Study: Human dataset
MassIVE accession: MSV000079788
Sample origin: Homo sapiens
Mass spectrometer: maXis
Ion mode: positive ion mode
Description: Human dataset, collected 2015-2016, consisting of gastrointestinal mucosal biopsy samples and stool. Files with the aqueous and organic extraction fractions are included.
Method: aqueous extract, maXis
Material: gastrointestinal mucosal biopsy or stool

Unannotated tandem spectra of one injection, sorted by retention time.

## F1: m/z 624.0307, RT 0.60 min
289.942   1%
331.952   2%
351.958   1%
393.968   3%
413.975   2%
415.970   2%
455.985   2%
475.991   3%
477.987   5%
540.003   12%
541.006   2%
558.014   4%
622.028   100%
624.031   2%

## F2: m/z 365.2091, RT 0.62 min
110.072   18%
125.106   11%
129.101   38%
130.088   25%
139.086   16%
141.101   54%
147.111   36%
152.054   11%
157.096   55%
167.079   21%
169.096   33%
173.127   24%
184.107   12%
185.090   47%
185.163   70%
186.091   13%
195.073   24%
201.122   18%
208.104   13%
209.094   12%
210.123   14%
212.137   26%
213.155   22%
226.119   19%
238.117   35%
244.131   31%
245.109   22%
256.129   24%
262.137   100%
263.139   19%
284.124   67%
285.121   27%
297.151   12%
302.141   12%
315.164   13%
333.173   39%

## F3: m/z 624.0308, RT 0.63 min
331.952   2%
393.968   3%
413.975   2%
415.970   2%
455.985   2%
475.991   3%
477.988   5%
540.004   12%
541.005   1%
558.013   4%
622.029   100%
624.031   2%

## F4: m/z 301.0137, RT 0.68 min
86.968   2%
102.091   3%
107.060   15%
108.068   22%
114.065   3%
120.079   3%
129.102   2%
132.065   2%
133.067   2%
134.067   2%
136.090   2%
143.059   2%
146.071   2%
159.077   8%
160.085   2%
168.057   4%
169.061   8%
170.068   3%
171.077   2%
182.031   2%
184.074   4%
185.081   67%
186.006   2%
186.088   100%
187.092   13%
195.074   3%
204.032   21%
205.033   5%
206.028   7%
219.042   14%
220.048   3%
221.057   70%
222.059   11%
223.054   20%
224.056   3%
252.042   2%

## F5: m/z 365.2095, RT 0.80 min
129.102   63%
130.086   57%
139.085   10%
141.102   66%
147.112   91%
148.114   10%
157.096   72%
157.122   12%
158.099   9%
159.075   13%
167.081   32%
168.085   10%
169.097   61%
170.103   10%
173.129   13%
185.091   78%
185.163   99%
186.169   10%
187.069   10%
195.075   14%
201.123   14%
209.091   19%
212.137   20%
213.159   14%
226.118   26%
238.117   26%
244.127   17%
245.111   15%
256.128   29%
262.138   100%
263.140   19%
284.122   75%
302.133   21%
333.175   59%
334.184   10%
343.158   9%

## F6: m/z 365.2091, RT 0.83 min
129.102   44%
130.085   39%
139.084   11%
141.064   7%
141.102   71%
147.112   66%
148.117   10%
157.096   84%
165.104   6%
167.081   20%
169.096   30%
173.126   12%
183.113   10%
184.106   11%
185.091   66%
185.164   64%
186.094   12%
187.070   12%
195.077   8%
209.094   12%
210.125   10%
212.139   18%
213.160   19%
226.118   21%
238.118   22%
239.126   8%
244.128   24%
245.110   15%
256.129   19%
262.138   100%
263.140   12%
284.123   71%
285.125   10%
302.130   10%
333.176   43%
334.173   10%

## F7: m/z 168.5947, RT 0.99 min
85.041   14%
89.034   8%
102.945   6%
112.109   9%
116.049   14%
117.056   17%
126.129   7%
127.037   14%
128.049   36%
136.008   19%
138.006   7%
139.985   6%
140.051   8%
141.001   8%
142.051   9%
143.061   29%
144.068   81%
145.069   14%
151.018   46%
152.023   16%
153.013   22%
154.020   7%
155.060   12%
156.068   14%
162.010   30%
163.017   100%
164.005   17%
164.024   7%
165.015   38%
166.019   18%

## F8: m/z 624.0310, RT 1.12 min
125.991   1%
289.941   1%
331.952   2%
351.958   1%
393.969   3%
413.975   2%
415.972   2%
455.985   3%
475.992   3%
477.988   5%
540.004   12%
541.006   1%
558.015   4%
622.029   100%
624.032   3%

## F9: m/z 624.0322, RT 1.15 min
289.942   1%
331.952   2%
351.959   1%
393.969   3%
413.975   2%
415.972   2%
455.986   3%
475.993   3%
477.987   5%
540.004   12%
541.007   2%
558.015   4%
622.029   100%
624.032   2%

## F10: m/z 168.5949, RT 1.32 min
85.042   10%
98.096   5%
102.036   5%
104.030   3%
112.112   12%
114.128   4%
116.049   17%
117.055   19%
118.057   3%
126.129   4%
127.043   5%
128.048   28%
129.052   6%
136.007   4%
137.007   4%
138.009   5%
140.008   4%
142.052   5%
143.060   24%
144.068   67%
145.071   11%
151.017   54%
152.022   6%
153.015   16%
154.040   3%
155.060   7%
156.067   10%
160.039   3%
161.087   3%
162.009   30%
163.017   100%
164.021   14%
165.015   37%
166.019   7%

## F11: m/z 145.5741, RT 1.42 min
85.040   13%
85.074   13%
98.012   15%
105.060   15%
110.999   14%
115.052   16%
116.046   30%
116.063   14%
117.058   23%
121.963   15%
124.011   12%
127.044   26%
128.051   25%
136.006   13%
136.991   16%
138.009   44%
142.046   13%
143.065   44%
144.048   14%
144.070   100%

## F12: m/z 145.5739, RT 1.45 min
85.041   36%
87.040   13%
96.956   12%
104.870   12%
108.991   12%
110.999   17%
115.058   12%
116.048   23%
117.055   100%
118.046   13%
118.062   12%
127.040   12%
128.048   25%
130.059   14%
131.898   12%
140.003   15%
142.054   14%
143.061   40%
144.069   98%

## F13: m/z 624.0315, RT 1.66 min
289.941   1%
331.951   2%
351.959   1%
393.968   3%
413.975   2%
415.972   2%
455.986   3%
475.992   3%
477.988   5%
540.005   11%
541.006   2%
558.016   4%
622.029   100%
624.031   2%

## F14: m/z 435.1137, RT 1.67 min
116.067   9%
122.058   9%
123.043   9%
129.066   9%
129.102   28%
130.091   9%
135.055   9%
136.061   11%
137.077   10%
150.052   9%
166.083   10%
178.046   21%
185.048   10%
189.043   13%
191.113   10%
207.054   33%
233.067   28%
239.079   9%
251.077   34%
260.138   11%
268.137   9%
272.877   13%
277.093   56%
283.108   10%
284.082   9%
289.917   9%
292.349   9%
301.180   9%
303.101   10%
312.173   10%
321.121   100%
322.119   10%
323.126   12%
324.142   9%
325.267   9%
372.090   9%

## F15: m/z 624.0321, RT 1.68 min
289.942   1%
331.952   1%
351.958   1%
393.968   3%
413.976   2%
415.971   2%
455.985   3%
475.992   3%
477.988   4%
540.004   10%
541.005   1%
558.014   4%
622.029   100%
624.031   2%

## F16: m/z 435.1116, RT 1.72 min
91.056   14%
100.999   18%
112.052   15%
147.113   15%
152.059   20%
155.077   22%
156.104   15%
167.040   15%
167.089   15%
178.047   32%
183.017   21%
189.043   57%
190.043   21%
196.055   19%
207.052   27%
212.109   17%
223.088   15%
233.069   49%
238.066   16%
251.079   33%
253.167   18%
255.097   18%
259.089   14%
268.133   16%
277.096   62%
299.857   16%
311.171   16%
321.121   100%
322.127   36%
331.082   14%
343.759   15%
344.101   19%
346.192   14%
371.234   20%
372.224   16%
399.230   18%

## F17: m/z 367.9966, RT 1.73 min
74.931   10%
109.062   9%
129.103   12%
136.032   10%
143.005   10%
145.017   60%
145.045   10%
145.063   10%
148.067   11%
158.091   11%
163.027   47%
169.065   10%
171.080   9%
182.084   11%
189.042   20%
189.088   11%
197.852   9%
207.052   30%
215.065   20%
231.049   11%
232.108   11%
232.866   10%
233.069   73%
234.075   15%
247.919   10%
251.079   28%
251.107   13%
270.973   10%
277.094   95%
277.149   9%
278.097   24%
281.199   9%
303.112   12%
321.121   100%
321.172   9%
322.125   29%

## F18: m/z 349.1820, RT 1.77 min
95.022   7%
115.956   6%
123.065   8%
135.034   7%
136.058   21%
137.045   8%
141.100   6%
166.094   6%
169.055   7%
177.064   6%
179.120   7%
181.011   7%
193.871   9%
194.924   6%
195.088   7%
200.917   6%
216.142   6%
216.914   7%
218.918   6%
222.121   7%
231.914   7%
234.933   8%
253.066   6%
255.110   8%
258.138   6%
267.161   8%
269.130   7%
285.125   6%
298.753   8%
302.078   10%
309.153   7%
310.160   7%
326.807   6%
332.245   8%
347.099   6%
349.181   100%

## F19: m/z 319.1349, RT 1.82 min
95.968   11%
110.067   11%
112.084   12%
126.091   12%
127.084   13%
129.101   12%
130.082   11%
135.048   13%
146.061   11%
147.989   14%
148.057   11%
165.019   14%
177.066   18%
186.899   12%
196.069   11%
199.887   11%
217.952   11%
218.069   11%
219.083   12%
222.972   11%
223.106   12%
231.863   12%
237.046   12%
240.138   12%
241.063   12%
246.806   12%
260.889   14%
261.130   15%
266.061   11%
266.934   11%
267.884   12%
268.878   20%
277.186   11%
285.890   11%
288.143   11%
319.134   100%

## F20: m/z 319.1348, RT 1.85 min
57.018   13%
71.963   12%
85.010   12%
107.049   14%
110.074   12%
116.966   14%
122.070   13%
129.102   20%
130.109   12%
136.059   10%
139.074   11%
144.102   11%
146.063   13%
148.059   12%
150.934   14%
155.120   11%
164.999   12%
166.063   15%
172.957   11%
177.070   11%
188.067   12%
210.836   13%
213.970   12%
227.097   12%
236.832   13%
250.880   11%
252.150   16%
254.161   10%
261.130   26%
266.087   17%
267.882   12%
291.096   12%
304.127   12%
306.123   11%
311.173   13%
319.133   100%

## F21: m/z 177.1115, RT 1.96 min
56.943   22%
85.042   21%
86.117   25%
87.096   21%
93.901   19%
94.904   18%
94.976   19%
95.015   23%
97.965   21%
99.020   23%
103.026   23%
108.020   25%
116.048   24%
119.052   20%
128.061   23%
138.007   33%
138.955   20%
140.046   18%
144.066   57%
144.088   22%
147.120   22%
152.011   19%
153.017   30%
154.022   29%
162.012   31%
163.018   100%
165.083   21%
166.024   19%
166.045   24%
169.075   20%
170.036   18%

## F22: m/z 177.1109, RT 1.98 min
82.990   32%
96.974   53%
98.094   41%
103.028   48%
106.994   39%
112.107   30%
114.986   40%
116.981   39%
117.056   39%
121.029   36%
125.962   29%
129.073   32%
131.971   34%
133.925   33%
138.010   40%
139.065   29%
143.061   100%
144.066   69%
145.071   35%
146.073   37%
152.030   42%
153.084   48%
156.070   41%
162.011   31%
163.017   66%
164.005   29%
164.029   38%
169.072   39%

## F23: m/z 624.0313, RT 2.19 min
289.942   1%
331.951   2%
351.960   1%
393.968   3%
413.976   2%
415.971   2%
455.985   2%
475.992   3%
477.988   5%
540.004   11%
541.007   2%
558.015   4%
622.029   100%
624.033   2%

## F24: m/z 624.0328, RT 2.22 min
331.954   2%
351.959   1%
393.969   3%
413.978   2%
415.971   1%
455.986   3%
475.992   3%
477.988   5%
540.005   12%
541.006   2%
558.015   3%
622.029   100%
624.033   2%

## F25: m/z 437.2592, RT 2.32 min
101.068   26%
112.048   24%
112.083   25%
115.085   25%
129.102   82%
130.055   21%
130.087   28%
147.114   43%
171.075   19%
185.107   20%
192.151   29%
195.112   27%
197.125   26%
200.117   23%
211.157   24%
213.119   25%
225.122   29%
228.172   19%
239.152   20%
240.134   20%
244.164   22%
253.163   82%
254.164   34%
257.161   19%
258.142   25%
283.205   19%
305.159   20%
318.953   20%
322.188   20%
323.166   23%
371.235   47%
372.232   28%
382.203   38%
399.235   100%
428.748   27%
437.258   59%

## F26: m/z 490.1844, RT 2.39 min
86.925   11%
113.073   15%
115.090   14%
120.082   19%
161.063   15%
168.067   12%
175.120   12%
179.035   11%
183.076   66%
183.155   11%
184.073   14%
197.130   11%
203.101   10%
212.957   12%
213.116   10%
219.088   18%
226.154   11%
240.964   12%
247.098   100%
249.094   34%
265.186   13%
284.082   13%
308.901   11%
312.890   12%
313.196   12%
317.148   11%
318.176   19%
331.220   13%
336.180   12%
337.185   12%
343.196   14%
365.908   13%
370.087   14%
380.915   11%
420.780   14%
437.231   12%

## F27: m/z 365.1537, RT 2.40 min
96.042   12%
110.072   23%
129.099   21%
130.087   12%
140.150   13%
148.055   14%
149.034   14%
157.096   14%
165.068   13%
168.067   12%
171.106   13%
180.117   13%
189.043   13%
200.143   18%
201.049   12%
207.109   13%
218.087   14%
226.118   23%
229.071   12%
233.066   12%
236.107   17%
240.147   12%
246.098   16%
249.069   15%
251.079   14%
256.124   13%
262.134   13%
269.979   17%
274.093   12%
277.096   15%
299.799   13%
305.154   49%
306.160   18%
321.207   20%
363.162   38%
365.154   100%

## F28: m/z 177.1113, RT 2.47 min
85.040   22%
91.044   32%
98.094   36%
104.025   26%
117.076   31%
130.059   21%
133.933   23%
136.931   22%
139.044   21%
141.083   25%
143.056   22%
144.066   100%
150.007   38%
151.017   64%
152.015   39%
153.020   35%
154.034   22%
155.060   49%
156.070   22%
162.008   35%
163.016   54%
164.029   23%
165.016   35%
166.026   43%
168.070   21%
169.074   37%

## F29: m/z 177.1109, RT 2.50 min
85.042   50%
97.019   23%
98.097   85%
103.031   56%
103.060   23%
115.847   27%
117.056   35%
128.055   53%
135.941   26%
143.059   57%
144.067   71%
150.011   29%
153.016   23%
153.086   27%
156.067   25%
159.058   23%
162.009   34%
163.019   64%
165.015   66%
166.021   45%
169.071   34%
170.083   100%
170.916   32%

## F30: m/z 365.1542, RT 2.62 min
107.054   12%
110.069   9%
111.076   9%
118.005   10%
120.078   11%
129.101   12%
140.998   10%
145.018   9%
146.059   13%
173.130   10%
177.125   9%
180.915   9%
187.109   10%
189.043   10%
189.069   9%
191.077   10%
207.058   9%
211.957   9%
230.853   10%
243.117   11%
243.991   9%
244.125   9%
259.148   9%
281.161   9%
286.139   9%
294.119   9%
305.155   33%
305.188   9%
306.149   9%
315.879   10%
319.144   10%
321.127   9%
341.232   9%
346.163   10%
363.159   81%
365.155   100%
